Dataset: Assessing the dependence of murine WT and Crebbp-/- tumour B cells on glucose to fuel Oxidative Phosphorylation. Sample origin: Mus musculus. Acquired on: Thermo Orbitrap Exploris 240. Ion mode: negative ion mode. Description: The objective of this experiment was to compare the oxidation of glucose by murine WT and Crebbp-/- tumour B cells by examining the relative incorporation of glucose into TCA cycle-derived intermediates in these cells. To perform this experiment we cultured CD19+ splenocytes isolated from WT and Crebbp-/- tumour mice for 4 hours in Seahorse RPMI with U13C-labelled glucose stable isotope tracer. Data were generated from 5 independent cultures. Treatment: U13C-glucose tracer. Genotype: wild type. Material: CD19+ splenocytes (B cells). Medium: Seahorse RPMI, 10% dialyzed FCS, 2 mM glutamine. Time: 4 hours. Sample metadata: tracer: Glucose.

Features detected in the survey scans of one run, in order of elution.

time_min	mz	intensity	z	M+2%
10.86	176.944	3.0e4	-	-
10.88	276.932	4.2e4	-	-
10.89	174.918	3.0e4	-	-
10.93	193.026	8.0e4	-	-
10.93	422.087	3.5e4	-	-
10.93	298.877	3.3e4	-	-
10.94	196.929	9.8e4	-	-
11.01	294.993	6.0e4	-	-
11.01	116.983	4.0e4	-	-
11.01	386.035	3.8e4	-	-
11.04	117.929	2.6e5	-	-
11.04	273.883	2.1e5	-	-
11.04	350.860	1.9e5	-	-
11.04	196.903	1.2e5	-	-
11.04	114.934	1.1e5	-	-
11.04	196.910	6.9e4	-	-
11.04	274.880	4.8e4	-	-
11.06	307.995	7.8e4	-	-
11.06	136.950	4.8e4	-	-
11.06	248.023	3.3e4	-	-
11.07	192.023	1.7e5	-	-
11.07	173.009	8.1e4	-	-
11.07	229.072	3.1e4	-	-
11.10	96.960	4.6e5	-	-
11.12	152.927	8.4e4	-	-
11.12	234.872	3.0e4	-	-
11.14	240.871	4.5e4	-	-
11.14	80.917	3.3e4	-	-
11.15	193.026	9.3e4	-	-
11.15	194.030	3.7e4	-	-
11.17	585.047	6.9e4	-	-
11.17	310.130	3.1e4	-	-
11.18	294.868	4.5e4	-	-
11.18	214.939	3.8e4	-	-
11.22	192.920	1.5e5	-	-
11.22	158.944	1.2e5	-	-
11.23	172.958	5.9e5	-	-
11.23	230.904	3.7e4	-	-
11.28	193.026	8.8e4	-	-
11.30	350.860	1.7e5	-	-
